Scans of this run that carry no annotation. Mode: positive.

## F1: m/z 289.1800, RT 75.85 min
HIGH, over 50%: 106.086 172.971 174.914 | MID, 10 to 50%: 107.090 116.909 144.940 228.204 229.034 | LOW, up to 10%: 124.999 190.982 224.966 227.200 271.166 271.203

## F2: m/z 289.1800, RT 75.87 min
HIGH, over 50%: 271.190 | MID, 10 to 50%: 106.125 107.106 227.201 228.222 229.041 230.055 247.158 272.138 | LOW, up to 10%: 207.079 215.136 243.280 245.268 253.210

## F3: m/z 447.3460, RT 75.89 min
HIGH, over 50%: 141.072 289.086 | MID, 10 to 50%: 85.083 99.065 307.162

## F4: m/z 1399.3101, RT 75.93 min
HIGH, over 50%: 1381.727 1382.473 | MID, 10 to 50%: 435.526 503.694 599.419 609.768 821.799 1006.003 1056.881 1080.152 1146.879 1172.474 1269.322 1380.777

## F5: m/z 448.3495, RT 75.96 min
HIGH, over 50%: 141.086 142.059 290.166 291.115 431.375 | MID, 10 to 50%: 85.116 99.084 143.086 289.157 308.179 309.176 391.317 | LOW, up to 10%: 307.273 413.442

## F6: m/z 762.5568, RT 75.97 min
HIGH, over 50%: 100.112 184.073 | MID, 10 to 50%: 551.327 607.390 | LOW, up to 10%: 495.265

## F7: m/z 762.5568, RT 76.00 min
HIGH, over 50%: 663.482 | MID, 10 to 50%: 184.028 607.504 | LOW, up to 10%: 744.733

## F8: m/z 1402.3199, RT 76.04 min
HIGH, over 50%: 1384.458 | MID, 10 to 50%: 759.841 1126.875 1170.427 1342.134 1344.538 1356.630 1385.481 | LOW, up to 10%: 429.331 969.214 1260.312 1314.389 1360.482 1375.109

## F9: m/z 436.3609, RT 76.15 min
HIGH, over 50%: 100.099 391.204 | MID, 10 to 50%: 418.336 | LOW, up to 10%: 322.804 324.916 417.403 419.279

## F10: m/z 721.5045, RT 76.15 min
HIGH, over 50%: 184.073 | MID, 10 to 50%: 100.112 | LOW, up to 10%: 95.085 159.083 185.076 353.794 366.112 381.218 415.969 463.000 481.244 583.426 641.192 707.227

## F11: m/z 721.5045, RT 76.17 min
HIGH, over 50%: 661.533 703.721 | MID, 10 to 50%: 183.956 591.400 633.489 645.591 663.530 704.781 | LOW, up to 10%: 435.412 547.562 647.483 658.866 676.622 702.769

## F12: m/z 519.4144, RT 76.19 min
HIGH, over 50%: 501.463 | MID, 10 to 50%: 459.317 461.274 502.340 503.194 | LOW, up to 10%: 151.139 417.417 420.381 443.226 445.372 460.334 473.462 483.451 500.558

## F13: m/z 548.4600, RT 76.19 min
HIGH, over 50%: 100.112 | MID, 10 to 50%: 101.115

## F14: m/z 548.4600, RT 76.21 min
HIGH, over 50%: 449.453 530.496 | MID, 10 to 50%: 305.191 306.307 448.510 475.406 531.409 | LOW, up to 10%: 418.291 485.427 488.480 490.561 493.406 512.531 532.314

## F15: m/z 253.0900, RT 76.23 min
HIGH, over 50%: 210.981 | MID, 10 to 50%: 193.008 195.021 235.149 | LOW, up to 10%: 168.944 197.131 207.171 217.154

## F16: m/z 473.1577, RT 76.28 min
HIGH, over 50%: 195.036 | MID, 10 to 50%: 116.968 237.083 | LOW, up to 10%: 100.112 103.075 361.157 417.217

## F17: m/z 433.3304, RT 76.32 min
HIGH, over 50%: 141.049 275.068 289.084 | MID, 10 to 50%: 85.121 127.079 148.936 293.123 307.185 320.922 322.974 415.356 | LOW, up to 10%: 211.000 318.875 416.336

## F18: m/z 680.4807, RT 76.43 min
HIGH, over 50%: 100.112 550.315 606.377 | MID, 10 to 50%: 494.253 496.267 512.262 549.312 662.439 | LOW, up to 10%: 123.080 194.018 440.206 493.249 495.268 568.325

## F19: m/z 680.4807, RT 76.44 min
HIGH, over 50%: 662.488 | MID, 10 to 50%: 624.556 663.581 | LOW, up to 10%: 545.453 563.488 568.475 606.563 608.627 617.620 620.565 622.587 623.522 644.677 645.525

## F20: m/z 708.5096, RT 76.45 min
HIGH, over 50%: 495.265 | MID, 10 to 50%: 439.202 551.327 | LOW, up to 10%: 100.112 184.072 607.390

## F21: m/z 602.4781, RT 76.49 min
HIGH, over 50%: 584.487 | MID, 10 to 50%: 156.108 542.472 544.470 567.516 585.447 593.438 | LOW, up to 10%: 447.415 457.243 485.522 521.476 528.543 543.641 566.515

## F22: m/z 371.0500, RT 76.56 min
HIGH, over 50%: 259.161 328.982 355.061 | MID, 10 to 50%: 128.963 147.015 195.007 241.103 294.946 311.076 352.249 353.200 | LOW, up to 10%: 100.049 268.973 354.211

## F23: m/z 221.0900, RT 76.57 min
HIGH, over 50%: 221.088 | MID, 10 to 50%: 118.984 161.030 | LOW, up to 10%: 102.952 104.968 116.968 132.999 179.041

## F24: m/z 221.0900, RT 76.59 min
HIGH, over 50%: 161.018 203.259 | MID, 10 to 50%: 163.160 165.132 175.169 179.035 | LOW, up to 10%: 119.049 121.127 137.144 149.123 164.147 177.131 204.208

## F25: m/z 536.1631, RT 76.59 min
HIGH, over 50%: 149.045 281.051 299.061 | MID, 10 to 50%: 100.112 167.055 221.084 326.965 344.976 359.028 415.036 | LOW, up to 10%: 223.063 225.043 341.018 417.856

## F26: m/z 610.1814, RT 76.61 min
HIGH, over 50%: 355.069 | MID, 10 to 50%: 149.045 221.084 239.094 281.051 285.009 299.061 400.984 | LOW, up to 10%: 100.112 266.999 283.263 344.976 415.036 418.995

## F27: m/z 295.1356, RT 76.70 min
HIGH, over 50%: 237.039 277.179 | MID, 10 to 50%: 123.091 235.149 | LOW, up to 10%: 137.110 149.069 158.996 177.110 179.156 207.080 249.217 253.185 259.223 278.136

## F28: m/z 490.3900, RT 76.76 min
HIGH, over 50%: 391.252 472.417 | MID, 10 to 50%: 445.360 471.574 473.362 | LOW, up to 10%: 113.071 427.413 430.398 432.454 433.464 435.195 439.320 444.365 455.323

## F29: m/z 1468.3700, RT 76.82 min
HIGH, over 50%: 1450.779 1451.653 | MID, 10 to 50%: 612.613 623.521 697.641 905.090 919.109 1063.437 1151.235 1195.943 1288.657 1402.850 1408.647 1432.848

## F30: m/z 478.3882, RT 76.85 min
HIGH, over 50%: 433.335 | MID, 10 to 50%: 460.370 461.299 478.392 | LOW, up to 10%: 420.317 432.656

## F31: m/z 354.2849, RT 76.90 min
HIGH, over 50%: 103.040 175.087 | MID, 10 to 50%: 337.230 | LOW, up to 10%: 336.406

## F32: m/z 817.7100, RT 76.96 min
HIGH, over 50%: 184.022 | MID, 10 to 50%: 184.981 799.734 800.685 | LOW, up to 10%: 185.955 757.661 759.626 782.015 798.712

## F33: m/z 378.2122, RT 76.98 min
HIGH, over 50%: 360.259 | MID, 10 to 50%: 97.110 99.008 113.085 123.144 318.205 320.313 333.215 343.172 359.351 361.299 | LOW, up to 10%: 109.046 141.014 155.151

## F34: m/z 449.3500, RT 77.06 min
HIGH, over 50%: 141.068 142.094 290.170 291.138 431.361 | MID, 10 to 50%: 85.086 99.115 143.094 289.069 308.204 309.191 389.323 432.353 | LOW, up to 10%: 433.163

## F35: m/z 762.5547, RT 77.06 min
HIGH, over 50%: 100.112 184.073 | MID, 10 to 50%: 495.265 551.327 | LOW, up to 10%: 125.000 439.203

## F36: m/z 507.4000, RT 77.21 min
HIGH, over 50%: 462.384 489.387 | MID, 10 to 50%: 447.409 448.436 461.421 471.556 | LOW, up to 10%: 490.433

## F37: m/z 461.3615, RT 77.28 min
HIGH, over 50%: 149.023 | MID, 10 to 50%: 100.112 | LOW, up to 10%: 167.035 387.170

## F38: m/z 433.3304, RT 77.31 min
HIGH, over 50%: 127.105 141.104 275.091 289.158 | MID, 10 to 50%: 85.104 99.073 148.967 293.166 307.175 320.943 322.919 415.379 | LOW, up to 10%: 210.946 318.892

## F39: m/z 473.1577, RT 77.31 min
HIGH, over 50%: 195.036 | MID, 10 to 50%: 116.968 237.082 | LOW, up to 10%: 100.112 103.075 134.978 361.157 417.216

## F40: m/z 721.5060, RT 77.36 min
HIGH, over 50%: 184.073 | MID, 10 to 50%: 100.112 185.077 | LOW, up to 10%: 95.915 107.088 131.023 225.771 355.876 399.196

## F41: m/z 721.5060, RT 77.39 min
HIGH, over 50%: 661.592 703.703 | MID, 10 to 50%: 184.150 627.581 633.345 647.480 663.577 664.484 702.960 704.656 | LOW, up to 10%: 185.085 469.365 479.435 578.611

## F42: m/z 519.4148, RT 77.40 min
HIGH, over 50%: 501.497 | MID, 10 to 50%: 420.329 445.362 459.290 461.400 500.695 502.510 | LOW, up to 10%: 280.850 443.390 460.310 473.448 474.389 483.436 503.222

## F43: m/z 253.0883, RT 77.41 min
HIGH, over 50%: 108.927 168.984 | MID, 10 to 50%: 126.937 132.963 211.031 | LOW, up to 10%: 100.112 109.101 116.968 150.973 195.036

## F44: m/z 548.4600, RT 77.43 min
HIGH, over 50%: 100.112 | MID, 10 to 50%: 101.115

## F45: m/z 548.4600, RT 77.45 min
HIGH, over 50%: 449.376 530.604 531.427 | MID, 10 to 50%: 448.404 475.484 488.533 490.485 513.418 529.775 | LOW, up to 10%: 306.120 418.347 472.450 489.463 512.529

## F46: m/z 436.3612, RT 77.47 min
HIGH, over 50%: 100.104 391.300 | MID, 10 to 50%: 418.340 | LOW, up to 10%: 322.989 324.011 324.952 376.243 417.415 419.323

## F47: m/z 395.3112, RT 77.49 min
HIGH, over 50%: 377.282 | MID, 10 to 50%: 151.090 335.226 359.317 | LOW, up to 10%: 123.043 125.132 137.086 165.160 179.150 193.124 233.236 337.301 351.422 378.293

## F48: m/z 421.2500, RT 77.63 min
HIGH, over 50%: 403.352 | MID, 10 to 50%: 361.390 363.288 404.390 | LOW, up to 10%: 127.138 276.334 277.284 295.164 309.247 347.316 375.374 379.351 385.422 402.409

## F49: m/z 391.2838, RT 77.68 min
HIGH, over 50%: 148.984 279.116 | MID, 10 to 50%: 71.100 113.067 166.953 261.114 373.264

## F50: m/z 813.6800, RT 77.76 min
HIGH, over 50%: 183.975 | MID, 10 to 50%: 628.567 795.678 | LOW, up to 10%: 753.635 796.670

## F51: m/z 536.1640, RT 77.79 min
HIGH, over 50%: 149.045 281.051 299.061 | MID, 10 to 50%: 100.112 167.055 221.084 223.063 341.017 344.976 359.028 415.036 | LOW, up to 10%: 147.065 326.965 417.856

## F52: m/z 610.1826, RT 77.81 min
HIGH, over 50%: 355.069 | MID, 10 to 50%: 149.045 221.084 239.094 281.051 285.009 299.061 400.984 | LOW, up to 10%: 100.112 266.999 283.263 344.976 415.036 418.993

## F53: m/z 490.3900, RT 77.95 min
HIGH, over 50%: 391.250 472.336 | MID, 10 to 50%: 430.228 445.283 455.346 473.343 | LOW, up to 10%: 123.106 290.277 332.284 373.259 403.318 432.280 434.433 439.350

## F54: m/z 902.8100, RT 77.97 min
HIGH, over 50%: 603.569 | MID, 10 to 50%: 601.548 885.847 | LOW, up to 10%: 605.547 884.762

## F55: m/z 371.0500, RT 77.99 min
HIGH, over 50%: 259.188 328.995 355.093 | MID, 10 to 50%: 128.978 147.025 195.008 241.167 353.240 | LOW, up to 10%: 268.281 295.031 311.211 313.108 352.286 355.713

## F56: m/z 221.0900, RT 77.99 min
HIGH, over 50%: 221.088 | MID, 10 to 50%: 118.984 161.030 | LOW, up to 10%: 104.968 116.968 132.999 179.041

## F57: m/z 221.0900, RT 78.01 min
HIGH, over 50%: 203.244 | MID, 10 to 50%: 161.037 163.106 165.140 175.121 179.142 | LOW, up to 10%: 137.111 147.103 149.097 151.121 162.156 193.240

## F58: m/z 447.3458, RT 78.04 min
HIGH, over 50%: 141.084 289.156 | MID, 10 to 50%: 85.082 99.102 307.186 | LOW, up to 10%: 149.016 289.792 430.991

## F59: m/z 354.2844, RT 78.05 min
HIGH, over 50%: 103.044 175.072 | MID, 10 to 50%: 337.222

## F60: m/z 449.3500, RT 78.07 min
HIGH, over 50%: 141.057 142.083 290.155 291.128 431.352 | MID, 10 to 50%: 85.098 99.087 143.089 289.142 308.161 309.158 389.301 432.359 | LOW, up to 10%: 391.336

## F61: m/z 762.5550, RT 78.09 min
HIGH, over 50%: 100.112 184.073 | MID, 10 to 50%: 551.328 607.390 | LOW, up to 10%: 495.265

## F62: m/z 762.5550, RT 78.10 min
HIGH, over 50%: 663.498 | MID, 10 to 50%: 183.958 | LOW, up to 10%: 607.404 744.675

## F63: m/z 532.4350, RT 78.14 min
HIGH, over 50%: 515.466 | MID, 10 to 50%: 433.343 514.437 | LOW, up to 10%: 350.293 415.360 469.380 472.513 473.373 474.427 475.505 486.679 487.387 497.430

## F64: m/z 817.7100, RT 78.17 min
HIGH, over 50%: 184.038 | MID, 10 to 50%: 185.060 799.820 800.881 | LOW, up to 10%: 186.019 757.726 759.692 798.876

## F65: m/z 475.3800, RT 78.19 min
HIGH, over 50%: 419.214 457.352 | MID, 10 to 50%: 99.092 141.058 239.041 289.253 303.238 307.206 317.088 321.186 363.191 415.342 417.366 458.226

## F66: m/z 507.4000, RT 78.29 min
HIGH, over 50%: 462.362 489.426 | MID, 10 to 50%: 447.336 449.761 461.377 471.462 490.367 | LOW, up to 10%: 445.470 448.322 463.252 498.674

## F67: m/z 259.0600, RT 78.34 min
HIGH, over 50%: 241.292 | MID, 10 to 50%: 157.032 183.129 185.211 199.111 203.244 213.188 217.115 | LOW, up to 10%: 125.161 137.147 149.160 163.031 201.205 231.249

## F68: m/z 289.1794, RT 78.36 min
HIGH, over 50%: 271.150 | MID, 10 to 50%: 106.082 107.125 191.117 229.129 230.100 243.224 272.044 | LOW, up to 10%: 88.075 109.039 165.087 247.980 253.190 261.191

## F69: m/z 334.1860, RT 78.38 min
HIGH, over 50%: 316.227 317.156 | MID, 10 to 50%: 97.068 99.057 101.052 111.018 112.960 115.037 148.981 167.056 169.105 170.905 274.185 299.203

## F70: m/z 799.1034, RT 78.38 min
HIGH, over 50%: 184.073 | MID, 10 to 50%: 100.112 429.065 | LOW, up to 10%: 113.150 157.126 185.078 280.246 314.924 404.687 428.064 433.735 480.435 763.854 777.370

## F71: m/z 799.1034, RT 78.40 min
HIGH, over 50%: 739.666 780.685 781.706 | MID, 10 to 50%: 184.086 429.224 524.534 547.600 725.231 737.705 738.769 740.661 741.611 782.782 | LOW, up to 10%: 699.645

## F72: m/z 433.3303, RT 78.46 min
HIGH, over 50%: 127.064 141.057 275.039 289.054 320.882 | MID, 10 to 50%: 85.101 99.059 148.923 293.111 307.116 322.879 415.307 | LOW, up to 10%: 318.928 416.220

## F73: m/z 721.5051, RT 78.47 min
HIGH, over 50%: 184.073 | MID, 10 to 50%: 100.112 185.076 | LOW, up to 10%: 94.008 99.125 145.036 177.196 210.990 272.208 286.052 288.916 420.253 427.089 440.074

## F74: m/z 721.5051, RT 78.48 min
HIGH, over 50%: 661.419 703.548 | MID, 10 to 50%: 183.993 589.705 591.475 633.617 645.397 647.605 663.561 676.641 685.565 702.872 704.487 | LOW, up to 10%: 687.629

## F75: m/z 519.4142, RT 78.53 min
HIGH, over 50%: 501.449 | MID, 10 to 50%: 459.511 461.337 502.377 | LOW, up to 10%: 281.117 419.395 420.369 443.382 445.321 447.347 474.476 483.458 487.313 511.100

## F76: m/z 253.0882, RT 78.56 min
HIGH, over 50%: 108.926 168.984 | MID, 10 to 50%: 126.937 132.963 211.030 | LOW, up to 10%: 100.112 109.101 116.968 150.973 195.036

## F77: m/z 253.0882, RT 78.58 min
HIGH, over 50%: 210.941 235.189 | MID, 10 to 50%: 193.084 194.985 | LOW, up to 10%: 168.997 197.130 207.156 217.203

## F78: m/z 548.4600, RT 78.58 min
HIGH, over 50%: 100.112 | MID, 10 to 50%: 101.115 | LOW, up to 10%: 109.101 123.117 548.461

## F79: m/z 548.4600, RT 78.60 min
HIGH, over 50%: 449.407 530.482 531.434 | MID, 10 to 50%: 417.376 418.448 448.428 488.423 490.341 503.509 512.357 513.405 | LOW, up to 10%: 306.277 475.437 529.501

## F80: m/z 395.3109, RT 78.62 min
HIGH, over 50%: 377.377 | MID, 10 to 50%: 123.064 151.153 165.070 335.293 337.294 359.347 378.309 | LOW, up to 10%: 95.081 109.132 179.164 193.134 349.397 353.329

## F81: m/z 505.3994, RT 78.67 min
HIGH, over 50%: 487.466 | MID, 10 to 50%: 431.440 445.447 447.138 459.456 486.700 488.432 | LOW, up to 10%: 123.024 261.056 417.330 449.213 460.197 463.158 497.248

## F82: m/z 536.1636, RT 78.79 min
HIGH, over 50%: 149.045 281.051 299.061 | MID, 10 to 50%: 167.055 221.084 223.063 341.017 344.976 359.028 415.036 417.856 | LOW, up to 10%: 100.112 147.065 326.965

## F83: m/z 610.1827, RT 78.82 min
HIGH, over 50%: 355.069 | MID, 10 to 50%: 149.045 221.084 239.095 281.051 285.009 299.062 400.984 | LOW, up to 10%: 100.112 266.999 283.263 344.975 415.036 418.996

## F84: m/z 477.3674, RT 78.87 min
HIGH, over 50%: 459.440 | MID, 10 to 50%: 417.258 419.337 441.461 460.274 | LOW, up to 10%: 151.150 255.060 389.344 403.331 420.299 421.354 431.499 434.766 435.470

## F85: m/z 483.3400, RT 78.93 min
HIGH, over 50%: 465.329 466.358 | MID, 10 to 50%: 259.081 295.182 329.160 395.292 409.296 423.271 425.288 437.394 438.478 447.397 474.890 | LOW, up to 10%: 343.213

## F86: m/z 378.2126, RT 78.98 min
HIGH, over 50%: 360.359 361.211 | MID, 10 to 50%: 97.125 99.138 114.998 181.225 248.144 279.245 318.265 319.279 320.189 336.328 342.282 343.251

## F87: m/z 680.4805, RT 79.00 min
HIGH, over 50%: 662.524 | MID, 10 to 50%: 624.497 663.528 | LOW, up to 10%: 552.440 563.358 606.564 608.493 620.598 622.527 634.773 644.668 645.689

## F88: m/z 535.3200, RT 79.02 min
HIGH, over 50%: 517.464 | MID, 10 to 50%: 403.227 475.369 477.291 516.624 518.372 | LOW, up to 10%: 151.093 329.145 343.137 461.290 476.236 490.559 499.549 519.162

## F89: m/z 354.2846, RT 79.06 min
HIGH, over 50%: 103.059 175.126 | MID, 10 to 50%: 337.268

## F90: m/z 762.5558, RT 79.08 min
HIGH, over 50%: 100.112 184.073 | MID, 10 to 50%: 495.265 551.327 | LOW, up to 10%: 125.000

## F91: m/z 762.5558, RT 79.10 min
HIGH, over 50%: 663.495 | MID, 10 to 50%: 183.992 607.419

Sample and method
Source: Mus musculus
MS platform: LTQ Orbitrap Velos
Sample: material: lung; time: 1 days; method: lipidomics LC-MS/MS positive mode, LTQ Orbitrap Velos; treatment: mock infection (PBS)
Data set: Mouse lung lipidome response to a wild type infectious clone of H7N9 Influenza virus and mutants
